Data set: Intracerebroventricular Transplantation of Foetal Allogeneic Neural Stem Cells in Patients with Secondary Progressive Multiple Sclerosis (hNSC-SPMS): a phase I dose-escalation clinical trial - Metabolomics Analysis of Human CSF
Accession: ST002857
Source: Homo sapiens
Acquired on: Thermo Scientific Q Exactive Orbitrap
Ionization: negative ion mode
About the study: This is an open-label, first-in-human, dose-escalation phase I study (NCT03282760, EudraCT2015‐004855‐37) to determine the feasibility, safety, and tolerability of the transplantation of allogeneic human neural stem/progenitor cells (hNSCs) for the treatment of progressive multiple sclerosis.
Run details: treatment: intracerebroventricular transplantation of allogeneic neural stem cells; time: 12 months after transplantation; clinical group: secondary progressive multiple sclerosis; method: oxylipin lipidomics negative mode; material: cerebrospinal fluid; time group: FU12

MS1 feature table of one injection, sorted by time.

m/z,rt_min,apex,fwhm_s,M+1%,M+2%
627.4955,4.97,2.1e4,4,-,-
649.1080,4.97,2.0e4,2,57,-
269.2122,4.98,1.2e5,12,17,-
496.0669,4.98,4.9e4,2,-,-
261.1345,4.98,6.2e4,3,-,-
341.2061,4.98,4.6e4,8,-,-
643.0863,5.00,5.3e4,3,47,27
397.1585,5.00,2.6e4,6,-,-
165.0658,5.00,2.3e4,18,-,-
185.0422,5.00,2.1e4,12,-,-
597.0808,5.01,1.6e5,3,54,35
423.0740,5.01,1.4e5,2,27,56
472.3278,5.01,4.4e4,3,-,-
499.0720,5.02,2.6e5,2,36,62
441.0326,5.02,2.5e5,2,30,14
553.1271,5.02,9.8e4,2,42,-
593.4536,5.02,6.6e4,4,50,-
727.4431,5.02,5.2e4,2,-,-
503.0669,5.02,2.9e4,2,-,-
237.0436,5.02,2.4e4,3,-,-
309.0835,5.02,2.1e4,3,-,-
127.0388,5.02,2.1e4,11,-,-
343.0525,5.02,2.7e5,2,23,14
228.9658,5.02,1.8e5,2,-,-
271.0131,5.02,1.1e5,2,-,-
224.0321,5.02,8.9e4,6,-,-
302.0047,5.02,7.9e4,2,-,-
377.0380,5.02,7.3e4,2,-,-
303.0023,5.02,6.6e4,2,-,-
347.0112,5.02,5.8e4,2,-,-
229.9651,5.02,2.6e4,2,-,-
389.0587,5.02,2.6e4,2,-,-
144.0654,5.02,2.6e4,18,-,-
526.0909,5.02,2.5e4,2,-,-
391.0920,5.02,2.4e4,2,-,-
255.2329,5.03,2.0e5,5,21,-
544.3855,5.03,1.2e5,3,31,-
227.2012,5.03,8.0e4,3,-,-
323.2204,5.03,4.8e4,4,-,-
337.2152,5.03,4.3e4,3,-,-
159.9779,5.03,3.6e4,14,-,-
446.1610,5.03,3.2e4,3,-,-
281.2487,5.03,2.2e4,4,-,-
351.2518,5.03,2.0e4,5,-,-
595.1006,5.03,2.0e4,3,-,-
307.1949,5.03,2.4e5,3,16,-
347.2439,5.03,1.4e5,2,21,-
407.1873,5.03,1.3e5,6,27,-
283.2643,5.03,9.3e4,3,25,-
299.2016,5.03,8.8e4,2,-,-
463.2339,5.03,6.1e4,15,-,-
634.3337,5.03,4.3e4,3,40,-
506.3248,5.03,3.4e4,3,-,-
556.3177,5.03,3.4e4,3,-,-
452.2780,5.03,3.1e4,3,-,-
247.1185,5.03,2.3e4,2,-,-
367.1889,5.03,2.2e4,2,-,-
173.0297,5.03,2.0e4,13,-,-
226.0063,5.04,2.0e5,4,9,7
381.2317,5.04,1.1e5,3,15,-
162.8925,5.04,5.8e4,25,-,-
451.0590,5.04,3.9e4,3,-,-
199.1332,5.04,3.7e4,24,-,-
432.0326,5.04,2.8e4,4,-,-
303.9885,5.04,2.2e4,13,-,-
647.1096,5.05,2.7e5,2,55,69
653.4060,5.05,9.2e4,2,47,-
613.0750,5.05,8.8e4,2,50,36
307.0471,5.05,7.4e4,3,-,-
137.0264,5.05,4.9e4,12,-,-
159.0085,5.05,3.5e4,2,-,-
674.1284,5.05,3.5e4,2,56,-
233.0279,5.05,3.4e4,3,-,-
291.0160,5.05,3.4e4,2,-,-
208.9756,5.05,3.4e4,3,-,-
429.2854,5.05,3.2e4,3,-,-
127.0365,5.05,2.8e4,20,-,-
356.1866,5.05,2.7e4,2,-,-
611.1327,5.05,2.1e4,2,69,-
241.2169,5.05,2.1e4,7,-,-
569.0673,5.05,1.7e5,3,43,27
509.1003,5.05,1.6e5,4,36,24
315.0580,5.05,1.5e5,7,-,-
433.0116,5.05,8.8e4,4,26,16
375.0249,5.05,7.3e4,10,-,-
213.1854,5.05,2.3e4,5,-,-
559.0384,5.06,5.4e4,2,51,54
451.0226,5.06,2.3e4,2,-,-
425.2579,5.07,4.5e4,3,-,-
342.2649,5.07,2.6e4,3,-,-
469.2837,5.07,2.5e4,2,-,-
376.0243,5.07,2.2e4,15,-,-
483.0407,5.08,1.4e5,5,41,61
507.0305,5.08,5.7e4,14,52,29
553.0361,5.08,2.3e4,3,-,-
537.0957,5.09,5.4e4,4,37,-
502.3752,5.09,3.4e4,3,-,-
134.0348,5.10,2.3e4,24,-,-
653.0862,5.11,7.8e4,3,48,27
564.3440,5.11,3.8e4,2,-,-
615.1094,5.11,3.0e4,2,-,-
533.0050,5.11,2.7e4,4,-,-
607.0672,5.11,2.3e4,2,-,-
563.0356,5.11,2.2e4,2,-,-
453.0364,5.12,3.1e5,3,22,4
629.1255,5.12,2.9e5,4,53,29
579.0648,5.12,2.9e5,3,26,-
539.0933,5.12,2.7e5,2,35,27
347.0111,5.12,2.5e5,3,22,15
232.9243,5.12,2.3e5,3,-,-
671.1000,5.12,2.2e5,2,63,45
525.0771,5.12,1.7e5,3,28,-
418.9589,5.12,1.6e5,2,35,21
465.0560,5.12,1.6e5,3,28,53
602.0890,5.12,1.5e5,3,55,40
350.9697,5.12,1.5e5,3,21,17
274.9717,5.12,1.4e5,3,-,-
507.0019,5.12,1.4e5,3,35,-
659.0273,5.12,1.2e5,4,59,43
699.0764,5.12,1.2e5,4,54,46
305.9634,5.12,1.1e5,3,-,-
491.0902,5.12,1.1e5,3,47,-
731.0665,5.12,8.9e4,3,73,57
531.3174,5.12,8.8e4,3,25,-
393.0167,5.12,7.7e4,3,28,-
306.9609,5.12,7.0e4,3,-,-
581.0473,5.12,7.0e4,2,37,33
561.0570,5.12,6.0e4,3,37,25
499.0432,5.12,5.1e4,2,-,-
589.0700,5.12,4.9e4,3,52,-
527.0208,5.12,4.8e4,2,47,-
644.1413,5.12,4.8e4,4,53,-
539.0124,5.12,4.5e4,3,51,-
627.1087,5.12,4.5e4,4,53,-
389.0583,5.12,4.1e4,3,-,-
317.0186,5.12,4.0e4,3,-,-
233.9240,5.12,3.9e4,3,-,-
639.1273,5.12,3.0e4,4,-,-
643.0587,5.12,3.0e4,3,-,-
490.9978,5.12,3.0e4,3,-,-
275.9708,5.12,2.8e4,2,-,-
234.9212,5.12,2.7e4,2,-,-
638.1259,5.12,2.6e4,4,-,-
643.0155,5.12,2.5e4,3,-,-
642.0174,5.12,2.5e4,3,-,-
342.9597,5.12,2.5e4,2,-,-
607.0003,5.12,2.4e4,4,61,-
637.0695,5.12,2.4e4,2,-,-
222.6838,5.12,2.3e4,4,-,-
700.9834,5.12,2.3e4,2,-,-
315.0579,5.12,1.9e5,3,-,-
645.0660,5.12,1.5e5,3,59,41
667.0480,5.12,1.4e5,3,56,32
701.4271,5.12,9.2e4,2,49,-
623.1259,5.12,7.1e4,4,48,28
643.1412,5.12,6.4e4,4,-,-
725.3230,5.12,5.0e4,3,38,-
691.3984,5.12,4.4e4,3,-,-
525.0422,5.12,3.8e4,3,-,-
639.0341,5.12,3.3e4,3,-,-
698.2864,5.12,2.9e4,2,-,-
471.0244,5.12,2.8e4,3,-,-
624.1072,5.12,2.7e4,3,-,-
478.2940,5.12,2.3e4,2,-,-
689.0918,5.12,2.2e4,3,-,-
713.0537,5.12,2.2e4,3,61,-
320.9770,5.12,2.2e4,2,-,-
671.2677,5.13,2.7e5,3,41,33
635.0371,5.13,1.6e5,3,59,70
647.1093,5.13,1.2e5,3,59,68
223.3748,5.13,4.6e4,2,-,-
611.1334,5.13,4.2e4,3,59,-
316.0571,5.13,3.7e4,3,-,-
641.0164,5.13,3.6e4,4,-,-
317.0543,5.13,3.3e4,1,-,-
239.4445,5.13,2.9e4,2,-,-
674.1291,5.13,2.4e4,3,-,-
164.8189,5.13,2.1e4,4,-,-
689.0296,5.13,2.0e4,2,-,-
576.9969,5.13,3.0e4,3,-,-
701.1655,5.13,2.9e4,3,-,-
127.0388,5.13,2.1e4,9,-,-
369.1410,5.15,9.4e4,3,29,-
333.1380,5.15,7.7e4,2,21,-
415.1466,5.15,3.0e4,3,-,-
257.2122,5.15,2.3e4,3,-,-
583.2563,5.16,1.9e5,3,37,-
605.2385,5.17,2.9e4,3,-,-
613.0753,5.17,5.6e4,4,50,42
553.0365,5.17,2.5e4,4,50,43
505.3020,5.18,2.0e4,3,-,-
597.0810,5.20,1.8e5,3,55,37
643.0865,5.20,6.5e4,3,49,34
569.0675,5.20,4.3e4,3,54,31
477.3695,5.20,2.4e4,3,-,-
633.0577,5.20,2.4e4,3,57,74
416.9796,5.20,2.0e4,3,-,-
271.2280,5.21,8.7e4,3,16,-
433.0109,5.21,4.9e4,3,30,22
559.0387,5.21,4.9e4,3,51,70
451.0225,5.21,2.6e4,2,-,-
434.3042,5.22,2.6e4,5,-,-
733.1372,5.23,1.5e5,2,62,50
531.3175,5.23,5.0e4,3,34,-
723.1079,5.23,3.8e4,2,59,85
351.2212,5.24,8.0e4,3,23,-
387.0610,5.25,3.0e5,3,28,15
363.2214,5.25,3.2e4,3,-,-
573.0907,5.26,6.5e4,2,48,-
576.0880,5.26,2.0e4,2,-,-
519.1032,5.28,8.0e4,3,-,-
145.0494,5.29,8.2e4,3,-,-
375.0244,5.29,6.9e4,2,-,-
150.9877,5.29,1.8e5,3,-,-
301.0411,5.29,1.7e5,3,-,-
221.0484,5.29,1.6e5,3,-,-
265.1475,5.29,1.4e5,3,-,-
223.6772,5.29,1.4e5,3,-,-
242.0386,5.29,1.4e5,3,-,-
282.9943,5.29,1.2e5,4,-,-
139.0058,5.29,1.0e5,3,-,-
301.0054,5.30,2.0e5,2,-,-
167.0191,5.30,1.6e5,4,-,-
210.0659,5.30,1.3e5,3,-,-
284.0847,5.30,1.2e5,3,-,-
169.0334,5.30,8.6e4,2,-,-
171.0265,5.30,8.6e4,6,-,-
239.6705,5.30,1.7e5,3,-,-
164.8178,5.30,1.6e5,3,-,-
598.1296,5.30,1.3e5,3,-,-
248.9596,5.30,1.2e5,3,-,-
103.0386,5.30,1.2e5,37,-,-
224.6721,5.30,1.1e5,3,-,-
313.4974,5.30,1.1e5,2,-,-
582.6003,5.30,7.6e4,2,-,-
165.2605,5.31,2.2e5,3,-,-
639.1821,5.31,1.6e5,3,41,-
553.1096,5.31,1.4e5,3,-,-
133.0677,5.31,1.2e5,3,-,-
475.3637,5.31,1.2e5,2,-,-
164.8202,5.31,1.1e5,3,-,-
192.9798,5.31,7.9e4,1,-,-
321.2099,5.31,2.7e5,3,-,-
509.0639,5.31,2.6e5,3,-,-
136.0467,5.31,2.6e5,3,-,-
391.0191,5.31,2.1e5,2,-,-
159.9746,5.31,1.4e5,2,-,-
643.1399,5.31,9.3e4,3,-,-
511.0616,5.31,8.2e4,2,-,-
593.1221,5.31,7.8e4,2,-,-
130.0398,5.31,6.5e4,18,-,-
395.2465,5.32,7.7e4,2,-,-
449.3118,5.32,1.2e5,2,-,-
531.0462,5.32,1.1e5,2,-,-
599.1136,5.32,9.3e4,2,-,-
595.1015,5.32,7.5e4,3,-,-
731.0671,5.32,5.8e4,2,-,-
160.8917,5.32,4.5e4,10,-,-
377.0034,5.33,7.5e4,2,-,-
657.1584,5.33,6.9e4,15,-,-
191.0190,5.33,5.5e4,18,-,-
567.0884,5.34,2.8e5,4,47,39
575.0703,5.34,9.8e4,1,-,-
495.0487,5.34,9.3e4,2,-,-
156.9799,5.34,4.9e4,1,-,-
649.0882,5.34,4.1e4,2,-,-
539.0935,5.34,3.9e4,2,-,-
517.0306,5.34,3.4e4,2,-,-
433.0113,5.34,1.0e5,3,-,-
451.0228,5.35,5.6e4,2,43,-
299.2587,5.35,4.7e4,2,-,-
596.1018,5.35,3.6e4,2,-,-
156.8938,5.35,3.5e4,17,-,-
731.1771,5.35,2.7e4,10,-,-
233.0278,5.35,3.2e4,2,-,-
241.4461,5.35,2.8e4,2,-,-
149.1979,5.35,2.7e4,2,-,-
225.3765,5.35,2.6e4,2,-,-
301.0230,5.36,1.8e5,3,-,-
178.0977,5.36,3.0e4,17,-,-
188.0822,5.36,2.0e4,2,-,-
146.9819,5.36,3.1e4,15,-,-
201.0375,5.36,2.4e4,15,-,-
161.8931,5.36,2.3e4,16,-,-
558.0593,5.36,2.3e4,3,-,-
733.0654,5.36,2.0e4,5,-,-
300.0254,5.37,2.4e5,4,-,-
729.1784,5.37,6.6e4,17,-,-
433.0295,5.37,3.9e4,4,-,-
121.0394,5.37,3.4e4,14,-,-
600.1145,5.37,3.3e4,2,-,-
557.0590,5.37,3.1e4,4,-,-
601.1122,5.37,2.2e4,2,-,-
131.0701,5.37,3.8e4,14,-,-
660.0277,5.37,3.6e4,5,-,-
301.0054,5.37,3.5e4,4,-,-
661.0261,5.37,3.3e4,5,-,-
559.0572,5.37,2.5e4,2,-,-
302.0225,5.37,2.4e4,4,-,-
153.1022,5.37,2.1e4,16,-,-
123.0551,5.38,4.9e4,18,-,-
126.0548,5.38,4.6e4,18,-,-
292.9865,5.38,2.1e4,3,-,-
125.0708,5.39,2.3e4,15,-,-
215.0092,5.39,2.2e4,15,-,-
167.0816,5.39,2.2e4,15,-,-
165.0182,5.39,2.1e4,4,-,-
658.1586,5.39,2.8e4,14,42,-
127.0864,5.39,2.4e4,8,-,-
509.0642,5.40,2.2e5,3,42,23
531.0463,5.40,1.1e5,3,42,18
391.0194,5.40,1.0e5,3,-,-
589.0869,5.40,9.9e4,3,-,-
553.1093,5.40,8.4e4,3,46,29
591.0838,5.40,7.0e4,3,48,22
759.0437,5.40,6.3e4,3,78,56
433.0663,5.40,5.5e4,3,-,-
662.0558,5.40,5.3e4,3,38,30
643.1412,5.40,4.7e4,3,-,-
437.0249,5.40,4.4e4,2,-,-
535.0981,5.40,4.0e4,3,43,41
318.9801,5.40,3.1e4,3,-,-
491.0901,5.40,3.1e4,3,30,-
393.0162,5.40,2.8e4,2,-,-
434.0669,5.40,2.7e4,2,-,-
616.1043,5.40,2.4e4,2,-,-
525.0790,5.40,2.1e4,3,-,-
667.0481,5.40,2.7e5,3,55,37
418.9584,5.40,1.6e5,3,41,21
713.0532,5.40,1.0e5,3,50,36
689.0923,5.40,7.8e4,3,57,45
735.0354,5.40,4.5e4,2,59,42
576.9971,5.40,4.3e4,2,-,-
467.0524,5.40,4.2e4,3,-,-
527.0203,5.40,3.7e4,3,53,-
374.0625,5.40,3.2e4,4,-,-
689.0302,5.40,2.9e4,2,-,-
569.0671,5.40,2.7e4,5,-,-
683.0926,5.40,2.4e4,3,-,-
703.0245,5.40,2.1e4,3,56,72
121.0282,5.42,2.8e4,17,-,-
137.0708,5.42,4.1e4,17,-,-
439.2832,5.44,4.9e4,2,-,-
433.0112,5.44,1.3e5,4,36,24
271.2280,5.44,1.2e5,3,13,-
451.0227,5.44,9.0e4,4,31,25
591.0495,5.44,3.4e4,4,47,45
127.0365,5.44,2.2e4,8,-,-
595.1015,5.45,2.0e5,3,50,34
649.0888,5.45,8.0e4,3,63,73
773.0949,5.45,2.1e4,3,70,67
493.0696,5.46,8.2e4,5,42,29
505.0508,5.46,4.1e4,4,42,32
573.0900,5.46,3.8e4,3,40,57
537.1139,5.46,2.6e4,4,-,-
216.1236,5.46,2.1e4,15,-,-
659.4013,5.46,3.3e4,3,46,-
369.3009,5.46,2.4e4,2,-,-
227.2012,5.47,1.2e5,3,15,-
295.1891,5.47,5.1e4,3,22,-
554.3370,5.48,3.5e4,2,-,-
581.0490,5.49,3.1e5,2,56,38
707.0767,5.49,2.9e5,2,70,77
490.9961,5.49,1.9e5,2,42,29
739.0875,5.49,1.4e5,2,60,45
717.1053,5.49,9.0e4,3,59,48
649.0352,5.49,7.9e4,2,56,36
734.0956,5.49,6.4e4,2,61,51
137.0264,5.49,6.0e4,6,-,-
159.0084,5.49,5.5e4,3,-,-
307.0470,5.49,4.3e4,3,-,-
641.1067,5.49,4.0e4,3,55,30
761.1324,5.49,3.9e4,2,62,49
755.1328,5.49,3.7e4,3,48,-
785.0933,5.49,2.2e4,2,-,-
721.1287,5.49,1.6e5,3,69,82
233.0279,5.49,4.7e4,2,-,-
393.1718,5.49,2.2e4,16,-,-
597.0800,5.50,3.9e4,3,39,-
239.4452,5.50,2.7e4,3,-,-
433.3321,5.50,2.0e4,3,-,-
568.3621,5.51,1.3e5,3,28,-
497.0928,5.51,1.2e5,13,-,-
374.0631,5.51,6.4e4,6,-,-
489.2777,5.51,3.0e4,4,28,-
327.2330,5.52,2.3e5,2,25,-
357.0139,5.52,1.1e5,4,-,-
731.0669,5.52,7.5e4,5,65,66
691.4279,5.52,4.5e4,5,-,-
395.2204,5.52,3.4e4,2,-,-
359.0108,5.52,2.3e4,4,-,-
685.4171,5.52,2.3e4,4,-,-
112.0390,5.52,2.1e4,16,-,-
659.0269,5.53,1.1e5,3,58,43
643.0859,5.53,5.7e4,2,45,32
116.9195,5.53,2.7e4,16,-,-
129.9746,5.53,2.3e4,11,-,-
299.2589,5.53,4.0e4,3,-,-
297.2435,5.54,9.6e4,4,21,-
323.2205,5.54,6.2e4,4,21,-
